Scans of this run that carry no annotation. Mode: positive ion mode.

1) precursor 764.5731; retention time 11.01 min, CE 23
[
80.8827:3
102.1277:100
140.8247:3
165.9012:3
184.0735:4
228.9618:6
268.8950:3
301.6780:3
478.6694:3
500.3925:4
551.3297:3
607.3904:13
663.4528:24
764.5696:4
]

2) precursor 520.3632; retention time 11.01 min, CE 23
[
150.9518:94
184.9071:89
279.2560:100
349.0137:91
419.4191:82
]

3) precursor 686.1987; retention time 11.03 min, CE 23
[
85.9506:6
221.0844:10
228.9700:7
239.0950:13
295.1031:9
299.0619:9
341.0168:11
343.0133:9
355.0693:35
356.0695:18
357.0678:41
359.0288:21
360.0302:14
361.0268:24
391.3045:8
399.8137:7
429.0887:39
430.0885:42
431.0868:100
468.2955:8
594.6677:7
686.1990:12
]

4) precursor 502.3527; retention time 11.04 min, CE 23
[
85.1171:37
149.0447:42
247.0592:31
281.0526:36
299.0612:100
502.3517:52
]

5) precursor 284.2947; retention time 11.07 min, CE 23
[
284.2943:100
]

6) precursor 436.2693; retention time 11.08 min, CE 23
[
55.9400:32
66.0579:38
93.8727:38
102.0326:35
116.0764:32
228.9645:100
319.3897:38
372.7485:34
]

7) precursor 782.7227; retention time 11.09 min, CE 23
[
102.1276:59
107.9669:12
154.2010:12
184.0732:65
202.0780:84
203.0828:13
223.0932:14
228.9632:31
234.0632:12
331.9624:12
352.1416:11
385.4246:10
481.4253:100
509.4556:86
537.4872:85
565.5188:59
593.5503:88
621.5819:33
723.4920:36
]

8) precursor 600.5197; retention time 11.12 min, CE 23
[
123.1173:13
202.0779:100
203.0806:18
228.9613:42
228.9752:15
591.1659:14
]

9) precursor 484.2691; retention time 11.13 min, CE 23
[
81.0902:6
89.0598:8
107.9667:8
133.0861:8
228.9654:10
290.9967:4
296.9007:4
399.1779:15
467.3575:7
484.2746:100
]

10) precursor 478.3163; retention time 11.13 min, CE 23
[
80.8773:59
129.0891:69
228.9621:100
357.9368:69
428.7022:61
]

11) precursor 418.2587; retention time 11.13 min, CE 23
[
99.0625:51
149.9174:45
228.9680:100
246.8103:50
337.9325:44
370.9301:53
418.2599:48
]

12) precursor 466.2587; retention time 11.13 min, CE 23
[
135.0721:95
222.8194:98
276.8612:91
358.1317:100
]

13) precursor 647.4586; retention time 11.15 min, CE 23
[
99.0041:1
310.2965:2
457.3709:2
518.3246:2
647.4575:100
]

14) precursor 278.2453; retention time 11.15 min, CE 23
[
55.9387:15
117.8796:14
232.2115:13
259.3141:16
278.2451:100
]

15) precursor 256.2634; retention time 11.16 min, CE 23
[
256.2632:100
]

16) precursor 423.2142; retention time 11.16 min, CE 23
[
81.0455:1
89.0598:2
106.1438:1
120.9302:1
120.9371:1
228.9617:2
228.9751:1
275.1650:1
423.2138:100
]

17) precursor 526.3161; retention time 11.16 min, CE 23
[
56.0844:33
133.0859:51
270.2403:29
327.2009:43
441.2250:100
494.5852:32
]

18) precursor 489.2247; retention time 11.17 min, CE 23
[
228.9658:2
377.1865:2
433.2502:2
446.0518:1
476.2675:1
484.5691:1
489.2252:100
]

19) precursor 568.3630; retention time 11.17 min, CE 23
[
72.9579:22
97.9986:24
202.0890:43
228.9656:100
483.2708:53
]

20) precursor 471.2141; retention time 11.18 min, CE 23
[
141.0159:2
202.0891:4
206.0835:3
237.1336:5
405.3214:3
471.2141:100
]

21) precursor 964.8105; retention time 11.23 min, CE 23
[
102.1277:100
]

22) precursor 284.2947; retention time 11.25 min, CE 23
[
284.2945:100
]

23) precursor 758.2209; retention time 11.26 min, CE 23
[
149.0450:19
167.0555:9
184.0732:41
221.0844:23
225.0430:9
239.0951:21
281.0504:50
295.1040:10
299.0614:100
341.0182:11
355.0704:53
359.0280:35
415.0364:52
429.0878:60
503.1064:59
504.1100:7
512.2859:5
514.3866:6
611.0995:6
696.2797:5
748.3229:6
758.2232:10
]

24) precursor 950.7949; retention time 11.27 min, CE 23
[
228.9595:100
228.9704:88
400.7921:69
448.7029:76
561.2338:79
624.6613:71
631.1432:77
701.3220:79
]

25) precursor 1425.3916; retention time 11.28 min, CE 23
[
149.0449:31
221.0844:78
222.0866:11
225.0429:38
228.9599:20
228.9756:12
239.0953:43
281.0511:34
295.1032:23
299.0616:70
300.0620:21
341.0191:16
355.0699:100
356.0705:34
357.0686:21
359.0286:31
415.0373:25
416.0392:11
429.0886:63
430.0899:24
431.0865:15
503.1068:11
]

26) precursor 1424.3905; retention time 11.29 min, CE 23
[
149.0450:25
202.0657:8
202.0888:10
205.8227:6
221.0842:66
225.0426:30
239.0955:36
278.1917:5
281.0509:33
295.1034:21
299.0620:51
341.0183:21
355.0699:100
355.0956:8
359.0284:23
369.1227:8
415.0371:24
429.0890:63
430.0892:8
489.0548:7
503.1086:11
1372.7607:6
]

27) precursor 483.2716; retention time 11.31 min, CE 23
[
81.0210:35
107.9670:41
133.0860:61
136.1022:39
202.0657:73
202.1826:34
209.0694:34
225.9242:37
228.9717:39
377.4529:43
399.1784:100
404.7654:41
407.7966:40
457.7325:41
467.3570:47
]

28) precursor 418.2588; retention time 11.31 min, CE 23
[
51.9279:55
165.9662:49
176.1201:60
201.1530:58
228.9606:100
256.3094:61
267.7347:58
418.2570:89
]

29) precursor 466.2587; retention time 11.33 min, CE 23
[
53.9104:40
85.9082:44
126.0769:43
142.9072:40
149.1691:51
202.0658:95
228.9655:100
287.8177:46
]

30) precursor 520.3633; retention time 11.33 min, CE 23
[
70.0718:74
147.9835:70
228.9657:100
328.6823:92
412.7884:77
]

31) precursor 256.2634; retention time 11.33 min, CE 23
[
256.2632:100
]

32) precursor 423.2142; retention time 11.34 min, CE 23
[
67.9921:1
108.1055:1
228.9593:2
276.9245:1
396.9309:1
423.2140:100
]

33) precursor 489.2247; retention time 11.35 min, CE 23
[
53.0611:1
118.1287:1
139.8429:1
153.0673:1
187.7797:1
228.9655:4
238.9986:1
281.8645:1
356.3622:1
357.3670:1
377.1879:1
400.9845:1
433.2513:3
480.4725:1
484.4028:1
489.2257:100
]

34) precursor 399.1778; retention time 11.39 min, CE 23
[
116.1069:1
134.1173:2
155.1430:1
228.9585:1
228.9723:1
380.3524:1
381.3547:1
399.1775:100
]

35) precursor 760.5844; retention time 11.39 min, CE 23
[
149.0444:5
184.0733:100
228.9681:4
239.0950:4
281.0515:10
299.0618:25
300.0618:11
301.0602:9
355.0705:8
356.0707:4
357.0679:8
359.0291:5
361.0257:4
415.0363:5
417.0351:8
429.0883:4
430.0905:7
431.0875:14
503.1063:4
504.1080:4
505.1066:9
760.5756:19
]

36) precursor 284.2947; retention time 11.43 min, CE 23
[
284.2944:100
]

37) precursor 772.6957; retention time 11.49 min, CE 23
[
84.9749:36
102.1276:51
184.0735:100
228.9581:53
228.9707:79
237.9462:45
254.0901:32
255.2801:37
308.1806:32
316.2232:42
530.4291:37
582.1114:40
707.5078:36
]

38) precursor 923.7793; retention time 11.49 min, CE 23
[
123.0797:29
131.8985:33
228.9672:100
259.2714:34
631.4813:35
642.5814:64
856.4999:49
]

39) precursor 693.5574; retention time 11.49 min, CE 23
[
325.2137:13
693.5568:100
]

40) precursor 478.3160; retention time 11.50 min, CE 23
[
54.9677:72
67.9496:66
150.0332:79
161.8782:65
210.8206:71
228.9693:100
248.9212:72
347.9894:65
463.2578:69
]

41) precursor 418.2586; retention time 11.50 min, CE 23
[
52.0208:54
53.9544:54
145.0838:54
174.9550:55
228.8393:55
228.9680:100
283.7727:55
]

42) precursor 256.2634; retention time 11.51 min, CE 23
[
256.2632:100
]

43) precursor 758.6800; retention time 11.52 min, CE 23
[
149.0452:17
167.0557:7
184.0732:41
221.0840:23
225.0430:19
239.0950:19
281.0507:49
282.0530:8
295.1030:9
299.0612:100
300.0626:13
341.0187:17
355.0702:55
356.0707:11
359.0272:40
360.0306:9
415.0365:48
416.0372:19
429.0881:74
430.0901:15
503.1077:48
504.1060:30
]

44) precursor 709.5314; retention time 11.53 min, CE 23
[
74.9410:42
102.1361:45
137.9187:47
165.2107:47
202.0657:91
214.1125:48
228.9595:100
228.9728:87
252.2577:51
293.0693:42
565.7813:52
687.2031:44
]

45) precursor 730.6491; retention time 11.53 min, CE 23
[
90.9653:34
92.0362:33
114.8955:33
145.9045:35
184.0734:100
217.8067:39
223.0163:42
224.9548:34
298.9360:36
368.2466:39
485.3851:33
496.1573:37
522.1377:40
595.3403:34
]

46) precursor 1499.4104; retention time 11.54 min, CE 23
[
221.0843:81
222.0853:12
225.0431:43
228.9675:13
239.0948:36
281.0505:46
282.0528:12
295.1032:24
296.1035:11
299.0613:71
300.0628:11
341.0186:13
355.0698:100
356.0694:36
357.0666:28
359.0290:35
415.0369:14
429.0878:57
430.0900:26
431.0866:12
503.1064:10
504.1078:12
]

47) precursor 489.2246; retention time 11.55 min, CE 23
[
58.9453:1
68.0660:1
70.9685:1
336.2828:1
377.1874:2
433.2512:3
489.2253:100
]

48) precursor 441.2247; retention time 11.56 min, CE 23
[
228.9590:1
228.9736:1
305.7467:1
375.0935:1
404.9581:1
441.2244:100
]

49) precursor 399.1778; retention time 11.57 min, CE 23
[
57.0698:1
116.1069:1
134.1174:1
380.3523:1
381.3547:1
399.1774:100
]

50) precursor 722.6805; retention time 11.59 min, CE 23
[
80.9479:53
95.9202:47
102.1277:47
663.4531:100
]

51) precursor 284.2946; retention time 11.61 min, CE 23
[
202.0776:1
284.2947:100
]

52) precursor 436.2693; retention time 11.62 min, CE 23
[
66.9252:70
109.1073:75
140.8608:80
259.1096:100
349.8258:79
367.3554:69
]

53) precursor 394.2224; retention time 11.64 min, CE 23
[
67.0174:50
192.0736:51
211.0649:46
228.9611:100
228.9739:60
306.9333:48
]

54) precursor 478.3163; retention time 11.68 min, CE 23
[
53.9072:92
55.9249:85
189.8526:100
215.0694:94
281.9016:85
]

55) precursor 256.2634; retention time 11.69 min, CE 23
[
256.2632:100
]

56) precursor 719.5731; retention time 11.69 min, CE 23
[
351.2292:14
719.5718:100
]

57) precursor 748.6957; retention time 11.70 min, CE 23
[
89.0598:53
133.0859:74
165.9890:49
170.8395:48
183.9882:44
202.0888:100
291.8383:47
385.2731:52
596.7626:53
733.3006:55
]

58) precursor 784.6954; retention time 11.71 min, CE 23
[
88.1121:47
184.0733:100
203.0708:17
207.9992:26
217.9134:22
228.9658:58
229.0268:22
259.9678:19
310.2701:18
331.3616:18
399.6669:21
649.5994:26
]

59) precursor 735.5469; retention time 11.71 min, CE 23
[
184.0737:100
193.8925:51
202.0658:90
367.2221:67
479.9164:51
483.1888:48
]

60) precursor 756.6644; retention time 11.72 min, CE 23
[
80.8856:28
80.9791:25
103.8484:27
131.9866:29
145.1312:32
170.8913:28
178.7917:33
228.9647:100
454.3970:37
505.1081:31
590.9197:41
]

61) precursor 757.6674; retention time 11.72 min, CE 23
[
149.0450:10
152.0621:7
167.0556:7
184.0734:20
202.0887:15
221.0852:25
225.0430:11
228.9570:13
228.9716:17
239.0953:21
275.2445:7
281.0511:48
295.1049:8
299.0615:100
341.0182:19
355.0704:53
359.0282:45
369.1237:8
415.0356:45
429.0894:70
503.1073:71
634.4000:7
]

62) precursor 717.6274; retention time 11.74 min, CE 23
[
82.9454:100
184.0739:100
190.1693:70
702.8083:80
]

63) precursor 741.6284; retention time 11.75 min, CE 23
[
101.0131:17
224.8299:16
228.9624:100
269.3219:16
319.1614:16
]

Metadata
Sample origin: Homo sapiens
MS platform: Thermo Orbitrap Exploris 240
Preparation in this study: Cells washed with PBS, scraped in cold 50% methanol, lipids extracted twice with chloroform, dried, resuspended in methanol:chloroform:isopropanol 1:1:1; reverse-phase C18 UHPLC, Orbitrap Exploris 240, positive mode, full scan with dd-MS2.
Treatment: HCMV infection (TB40/E-GFP)
Time: 24 hours post infection
Material: cultured fibroblast cells
Strain: HFF-hTERT fibroblasts
Project: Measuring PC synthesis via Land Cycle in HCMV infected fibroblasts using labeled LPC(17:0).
